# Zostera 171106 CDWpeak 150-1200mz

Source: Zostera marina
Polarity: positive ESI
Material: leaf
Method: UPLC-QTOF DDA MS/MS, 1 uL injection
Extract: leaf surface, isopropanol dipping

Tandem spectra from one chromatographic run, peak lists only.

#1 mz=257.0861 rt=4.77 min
peaks = [(217.0042, 100), (215.9968, 51), (155.0042, 35), (220.1409, 27), (219.0172, 24), (215.9597, 21), (169.0071, 20), (220.0261, 20), (179.1072, 17), (242.9291, 16), (169.0999, 16), (175.9395, 15), (177.9598, 15), (220.0557, 15), (173.0229, 14), (238.1830, 14), (218.1761, 13), (229.1112, 13), (217.0232, 13), (185.0988, 13), (225.9555, 13), (172.0072, 12)]

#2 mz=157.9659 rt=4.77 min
peaks = [(158.0957, 100), (158.0021, 43), (158.1576, 5), (157.1009, 4), (157.0820, 4), (158.1194, 2), (157.0040, 2), (157.0724, 1), (157.0603, 1), (158.0745, 1), (158.1337, 1)]

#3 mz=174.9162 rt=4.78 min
peaks = [(158.0021, 100), (158.9619, 10), (159.1093, 4), (154.0070, 3), (157.9790, 3), (157.1082, 3), (162.0258, 3)]

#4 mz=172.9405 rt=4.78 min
peaks = [(158.0025, 100), (158.0997, 8), (158.0896, 6), (159.1100, 5), (159.1249, 5), (159.0001, 3), (153.0431, 3), (157.0997, 3), (161.0968, 3)]

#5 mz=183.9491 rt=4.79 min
peaks = [(167.1494, 100), (158.0576, 87), (174.0617, 46), (155.0885, 43), (164.0446, 41)]

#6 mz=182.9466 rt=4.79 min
peaks = [(150.9812, 100), (167.1400, 91), (178.9985, 51), (150.1368, 39), (155.0902, 39), (173.8736, 39), (178.9914, 38), (167.1500, 38)]

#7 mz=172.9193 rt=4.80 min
peaks = [(158.0035, 100), (159.1040, 6), (158.9595, 6), (155.9701, 5), (158.0954, 4), (172.9167, 4), (154.0628, 3), (157.9782, 3), (159.0082, 3)]

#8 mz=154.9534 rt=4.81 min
peaks = [(154.9894, 100), (155.1625, 15), (155.0882, 14), (155.1202, 10), (153.9931, 10), (154.0600, 9), (155.0794, 6), (155.0603, 6), (153.9986, 4), (154.0943, 4), (154.1239, 3), (155.0122, 3)]

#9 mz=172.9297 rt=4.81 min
peaks = [(158.0025, 100), (157.9451, 6), (158.9637, 6), (153.9579, 4), (154.0010, 4), (158.0605, 3), (158.0689, 3), (159.1145, 3), (158.1323, 3), (159.0121, 3), (168.8806, 3), (156.9682, 3), (154.0308, 3)]

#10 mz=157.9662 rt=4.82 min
peaks = [(155.1617, 100), (156.0762, 100)]

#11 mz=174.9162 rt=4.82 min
peaks = [(158.0015, 100), (158.0096, 59), (159.1057, 16), (160.0589, 16), (159.0175, 14), (160.1086, 9), (155.0859, 6), (157.9430, 6), (161.0822, 6)]

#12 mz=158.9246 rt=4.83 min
peaks = [(156.0888, 100)]

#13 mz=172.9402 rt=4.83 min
peaks = [(158.0024, 100), (155.9774, 11), (165.8727, 5), (156.0886, 5), (158.9767, 4), (152.0188, 4), (152.0593, 4), (155.1031, 3)]

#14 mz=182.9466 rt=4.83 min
peaks = [(161.9837, 100), (167.0143, 90), (155.0974, 78), (163.0941, 71), (165.9217, 67)]

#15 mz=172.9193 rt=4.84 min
peaks = [(158.0017, 100), (161.1218, 16), (159.0049, 12), (155.0886, 8), (153.9561, 8), (159.1162, 6), (159.1086, 6), (153.0554, 6), (158.1201, 5)]

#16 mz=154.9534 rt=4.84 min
peaks = [(154.9906, 100), (155.0874, 28), (155.0709, 10), (155.1061, 9), (154.9705, 8), (154.1605, 6), (154.0018, 6), (155.1177, 6), (154.0136, 5), (153.9632, 4), (154.0528, 4), (154.9610, 3), (155.0407, 3), (155.1311, 3), (153.9741, 3), (154.0757, 3), (155.0521, 3), (155.1464, 3), (153.9902, 3), (154.0443, 3)]

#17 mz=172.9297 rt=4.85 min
peaks = [(158.0014, 100), (159.0290, 5), (151.0838, 5), (158.0978, 4), (158.9668, 4), (158.9605, 3), (159.1079, 3), (156.0590, 3), (158.0841, 3), (156.0976, 2), (159.0978, 2), (160.0882, 2)]

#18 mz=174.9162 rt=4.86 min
peaks = [(158.0004, 100), (158.0131, 16), (159.0034, 7), (155.9747, 4), (159.0272, 3), (173.1031, 3), (154.0366, 3), (154.0655, 3), (157.0989, 3), (161.0718, 3), (173.0013, 3)]

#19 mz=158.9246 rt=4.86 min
peaks = [(158.0949, 100), (158.0010, 42), (159.1010, 13), (159.1149, 12), (158.0108, 12), (158.1568, 9), (159.0050, 8), (159.0916, 3), (159.0811, 2), (158.0445, 2), (158.9645, 1), (159.1558, 1), (158.1415, 1), (158.9781, 1)]

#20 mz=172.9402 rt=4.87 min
peaks = [(158.0020, 100), (170.8236, 7), (154.9918, 7), (156.0117, 7), (158.0942, 6), (154.0363, 6), (155.9749, 5), (170.0656, 4), (155.0903, 4), (154.0629, 4), (158.1575, 4), (158.0371, 3), (150.9887, 3)]

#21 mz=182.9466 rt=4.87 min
peaks = [(178.1104, 100), (158.9590, 87), (154.9917, 73), (166.0787, 63), (165.1252, 62)]

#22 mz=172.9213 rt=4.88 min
peaks = [(158.0010, 100), (158.0114, 19), (158.0971, 13), (153.0498, 7), (156.0871, 5), (154.9575, 5)]

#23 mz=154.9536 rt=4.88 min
peaks = [(154.9880, 100), (155.0903, 23), (155.0641, 18), (154.9714, 14), (154.9564, 9), (155.0325, 9), (155.1296, 5), (154.0172, 5), (154.0797, 4), (153.9870, 4), (154.0892, 4), (154.1603, 4), (155.1145, 3), (153.9597, 3), (155.0768, 3), (153.9938, 3)]

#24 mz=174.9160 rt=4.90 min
peaks = [(158.0040, 100), (157.9961, 78), (159.1021, 15), (158.0507, 11), (154.1002, 7), (159.0431, 7), (158.9703, 7), (159.0792, 6), (160.1275, 6), (155.0577, 5), (157.9684, 5), (158.9537, 5), (159.0052, 5), (170.7968, 5)]

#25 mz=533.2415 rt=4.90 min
peaks = [(306.0888, 100), (376.2175, 62), (284.1007, 59), (415.7458, 59), (514.2802, 59), (437.8736, 57), (440.7917, 57), (426.8104, 52), (334.0524, 50), (401.4456, 50), (496.2845, 50), (362.9870, 48), (393.2216, 48), (432.7375, 43), (451.0103, 43), (491.1321, 43), (305.7022, 41), (398.3595, 41), (419.0097, 41), (207.0697, 40), (359.0912, 40), (198.8139, 38)]

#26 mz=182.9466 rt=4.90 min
peaks = [(164.1626, 100), (164.1750, 17), (162.8915, 6), (164.0762, 6), (153.0872, 5)]

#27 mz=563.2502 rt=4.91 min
peaks = [(310.9856, 100), (441.8114, 79), (441.7946, 41), (435.2005, 39), (220.0874, 34), (552.6254, 31), (407.7745, 30), (434.9394, 30), (209.1269, 29), (380.4232, 29), (461.8850, 29), (505.3327, 29), (511.5958, 28), (403.1874, 27), (428.0233, 26), (471.2968, 26), (285.1011, 25), (347.1758, 25), (433.8740, 24), (202.0978, 23), (453.2116, 23), (166.0893, 22)]

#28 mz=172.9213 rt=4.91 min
peaks = [(158.0017, 100), (155.9747, 12), (159.1057, 9), (158.9953, 7), (157.1012, 4), (154.0687, 4), (158.0988, 4), (156.0743, 4), (158.0601, 4), (154.0548, 3), (158.9670, 3), (159.0766, 3)]

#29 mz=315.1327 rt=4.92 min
peaks = [(198.1864, 100), (236.8478, 27), (212.1992, 17), (236.8340, 13), (235.8431, 10), (258.8929, 7), (199.1913, 7), (197.1055, 6), (231.8731, 6), (251.8452, 5), (254.8766, 5), (242.8883, 5), (233.8958, 5), (255.0585, 4), (203.9301, 4), (277.0314, 4), (192.8456, 4), (255.1545, 4), (274.9310, 4), (278.0333, 4), (264.1740, 3), (169.0659, 3)]

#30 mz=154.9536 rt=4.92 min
peaks = [(154.9910, 100), (155.0887, 38), (155.1072, 31), (154.0685, 11), (155.0652, 7), (155.1285, 6), (155.1532, 6), (154.0061, 5), (154.0599, 5), (154.0757, 5), (155.0326, 5)]

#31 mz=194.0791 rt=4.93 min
peaks = [(155.9742, 100), (154.9892, 58), (154.9685, 49), (151.9792, 25), (154.9962, 21), (153.9606, 14), (152.9663, 14), (153.9505, 13), (152.9587, 13), (153.0096, 8), (153.9786, 7), (155.9957, 7), (178.9922, 6), (152.9754, 5), (151.9489, 5), (151.9575, 5), (156.9789, 4), (157.0130, 4), (156.9613, 4), (152.9934, 4), (153.0611, 3), (179.9914, 3)]

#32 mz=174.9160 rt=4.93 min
peaks = [(158.0014, 100), (159.0044, 8), (163.9785, 7), (158.0994, 5), (158.0824, 4), (161.0963, 4), (155.0496, 4), (158.0927, 4)]

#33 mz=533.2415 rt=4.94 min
peaks = [(447.3599, 100), (185.1212, 86), (284.0490, 78), (342.0974, 78), (424.6791, 78), (409.2015, 74), (441.7892, 68), (415.7871, 64), (433.4412, 64), (385.8268, 60), (448.2999, 60), (388.7731, 58), (329.1616, 56), (342.2190, 54), (339.1063, 50), (421.0518, 50), (206.1400, 48), (349.8952, 48), (369.2142, 48), (379.0859, 48), (381.7719, 48), (413.8054, 48)]

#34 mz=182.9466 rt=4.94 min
peaks = [(164.1651, 100), (165.0838, 46), (159.0766, 43), (155.0907, 37), (151.0729, 34), (156.1156, 25), (154.9255, 23)]

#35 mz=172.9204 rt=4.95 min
peaks = [(158.0014, 100), (159.1160, 17), (154.9855, 12), (153.0549, 8), (153.0281, 3)]

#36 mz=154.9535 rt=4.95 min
peaks = [(154.9885, 100), (155.1181, 11), (155.0706, 9), (153.9951, 8), (155.0896, 8), (154.0887, 7), (155.1089, 7), (155.1260, 5), (155.1591, 4), (155.1413, 4), (155.0649, 3), (155.1031, 3), (154.0701, 3), (154.0612, 3), (154.0240, 3), (155.0818, 3)]

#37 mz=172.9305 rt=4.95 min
peaks = [(158.0015, 100), (155.9739, 12), (154.9958, 10), (159.1085, 7), (154.9645, 5), (153.9941, 5)]

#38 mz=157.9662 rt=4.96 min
peaks = [(158.0954, 100), (158.0026, 40), (157.0823, 3), (157.1094, 2), (157.0093, 2), (158.1521, 1), (157.0747, 1), (158.0704, 1), (158.1885, 1), (156.9939, 1), (157.0620, 1), (157.0357, 1)]

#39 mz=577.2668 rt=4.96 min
peaks = [(545.2822, 100), (248.1384, 82), (344.2399, 82), (150.0245, 77), (423.0860, 77), (559.2816, 70), (315.9503, 67), (321.7698, 67), (245.0471, 63), (381.7509, 60), (432.8702, 60), (545.4482, 60), (561.2992, 58), (156.1350, 55), (338.0113, 55), (277.9855, 52), (458.7366, 52), (409.1180, 50), (421.0492, 50), (426.7393, 50), (456.6874, 50), (571.5219, 50)]

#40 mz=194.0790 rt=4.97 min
peaks = [(155.9738, 100), (154.9896, 72), (154.9674, 53), (151.9797, 32), (152.9633, 30), (153.9561, 15), (153.9457, 14), (156.9648, 14), (155.9942, 11), (152.9758, 10), (179.9921, 8), (153.9800, 6), (178.9890, 6), (155.9491, 6), (153.9914, 6), (157.0041, 5), (156.9772, 5), (153.0016, 4), (151.9527, 4), (194.0803, 4), (153.0142, 4), (157.0139, 3)]

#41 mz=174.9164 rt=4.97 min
peaks = [(158.0018, 100), (158.0920, 5), (162.0869, 4), (158.9520, 3), (159.1004, 3), (157.9782, 3), (158.9593, 3), (161.0480, 2), (159.0070, 2)]

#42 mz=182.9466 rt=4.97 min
peaks = [(169.0669, 100), (151.0719, 82), (153.0175, 75), (165.0523, 64), (170.0020, 64), (155.1053, 48), (168.8527, 40), (161.8889, 39)]

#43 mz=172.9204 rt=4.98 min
peaks = [(158.0062, 100), (157.9974, 77), (159.0717, 28), (155.0792, 13), (158.9636, 11), (158.1004, 10), (154.1110, 10), (159.0111, 8), (153.0516, 8), (154.9698, 7)]

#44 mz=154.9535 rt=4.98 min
peaks = [(154.9914, 100), (155.0707, 14), (154.0775, 11), (154.0002, 9), (154.0632, 9), (155.1046, 8), (154.1237, 8), (155.1554, 7), (155.0800, 7), (154.9608, 6), (154.0210, 6), (153.9914, 5), (154.8707, 5), (155.1128, 4), (155.0895, 4), (154.1594, 4), (154.1510, 3)]

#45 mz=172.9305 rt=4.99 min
peaks = [(158.0021, 100), (159.1052, 7), (155.9709, 4), (150.9837, 4)]

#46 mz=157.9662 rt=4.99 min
peaks = [(151.8579, 100)]

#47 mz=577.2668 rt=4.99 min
peaks = [(302.0767, 100), (415.1035, 96), (419.1782, 89), (166.0972, 64), (409.7867, 60), (381.0818, 56), (225.0293, 51), (350.8623, 49), (404.1395, 47), (220.1210, 45), (411.0474, 45), (185.1167, 44), (259.9459, 44), (320.8320, 44), (375.0467, 44), (491.2485, 44), (509.0559, 44), (225.1063, 40), (462.0857, 40), (213.0171, 38), (301.0814, 38), (326.8049, 38)]

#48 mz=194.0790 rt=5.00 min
peaks = [(155.9736, 100), (154.9909, 96), (154.9646, 45), (151.9814, 28), (153.9557, 17), (152.9858, 14), (152.9600, 11), (153.0081, 8), (155.9982, 7), (153.9456, 7), (178.9975, 5), (154.0177, 5), (153.0316, 4), (156.9599, 3), (152.0344, 3), (156.9818, 3), (152.0278, 3)]

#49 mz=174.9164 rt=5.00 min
peaks = [(158.0005, 100), (158.9586, 15), (159.1081, 5), (155.0401, 5), (159.0121, 3)]

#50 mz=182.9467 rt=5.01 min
peaks = [(178.9890, 100), (155.0850, 89), (149.9891, 70), (181.1275, 57), (158.9550, 52)]

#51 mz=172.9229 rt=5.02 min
peaks = [(158.0029, 100), (158.9613, 11), (156.0705, 5), (159.0044, 4), (156.0373, 4), (170.7868, 4), (154.9647, 3), (158.0935, 3), (159.0964, 3), (170.8591, 3)]

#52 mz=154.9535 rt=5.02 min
peaks = [(154.9898, 100), (154.0666, 8), (155.1526, 7), (155.0959, 7), (155.1209, 5), (154.0820, 3), (155.0598, 3), (155.0465, 2), (153.9969, 2), (155.0818, 2)]

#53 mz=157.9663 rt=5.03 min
peaks = [(155.1488, 100), (155.0649, 59), (157.9701, 56)]

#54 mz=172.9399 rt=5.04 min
peaks = [(158.0048, 100), (157.9987, 52), (157.0846, 6), (159.1055, 5), (154.0979, 5)]

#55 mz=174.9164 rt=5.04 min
peaks = [(158.0048, 100), (157.9957, 59), (159.1037, 18), (158.0976, 16), (151.9916, 15), (158.9643, 14), (154.0880, 8), (157.1015, 5), (159.1592, 5)]

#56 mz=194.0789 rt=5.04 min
peaks = [(155.9728, 100), (154.9888, 62), (154.9656, 46), (151.9792, 18), (155.9597, 14), (153.9541, 11), (156.9778, 10), (153.9630, 9), (156.9662, 9), (152.9591, 7), (153.9448, 6), (153.9738, 6), (153.9814, 5), (151.9531, 5), (179.9904, 4), (152.9889, 4), (153.0328, 4), (152.9684, 3), (152.9790, 3), (153.0061, 3), (156.0100, 3)]

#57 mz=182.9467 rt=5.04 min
peaks = [(151.0788, 100), (165.9942, 73), (163.0934, 49), (165.9795, 47)]

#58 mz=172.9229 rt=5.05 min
peaks = [(158.0024, 100), (157.0921, 14), (158.0973, 6), (159.1107, 5), (154.0965, 4), (155.0912, 4), (158.9567, 4), (152.9673, 3), (157.1066, 3)]

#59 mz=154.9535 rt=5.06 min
peaks = [(154.9877, 100), (155.1548, 26), (153.9990, 25), (155.1155, 22), (155.0921, 15), (155.0841, 13), (153.9895, 7), (153.9589, 7), (154.0782, 6), (154.1273, 6)]

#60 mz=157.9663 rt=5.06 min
peaks = [(158.0959, 100), (158.0030, 59), (157.1054, 6), (158.1542, 5), (157.0811, 4), (157.0612, 2), (158.1921, 1), (157.0912, 1)]

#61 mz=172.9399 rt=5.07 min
peaks = [(158.0029, 100), (158.9619, 8), (157.1000, 7), (158.0941, 7), (167.7934, 5), (155.0594, 5), (170.8752, 5), (149.9647, 4), (152.0600, 4), (152.0832, 4)]

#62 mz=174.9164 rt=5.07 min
peaks = [(158.0024, 100), (154.0824, 30), (159.0079, 22), (155.9763, 11), (159.1138, 5), (151.0742, 4), (155.9712, 4)]

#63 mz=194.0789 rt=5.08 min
peaks = [(155.9741, 100), (154.9658, 49), (154.9899, 47), (155.9622, 21), (151.9769, 20), (153.9565, 18), (152.9646, 14), (178.9910, 10), (151.9867, 9), (156.9810, 9), (153.0114, 5), (152.9870, 5), (151.9490, 5), (156.9694, 4), (153.9993, 4), (153.0019, 4), (154.1199, 4), (155.9958, 4), (152.9356, 3), (152.9488, 3), (154.0060, 3)]
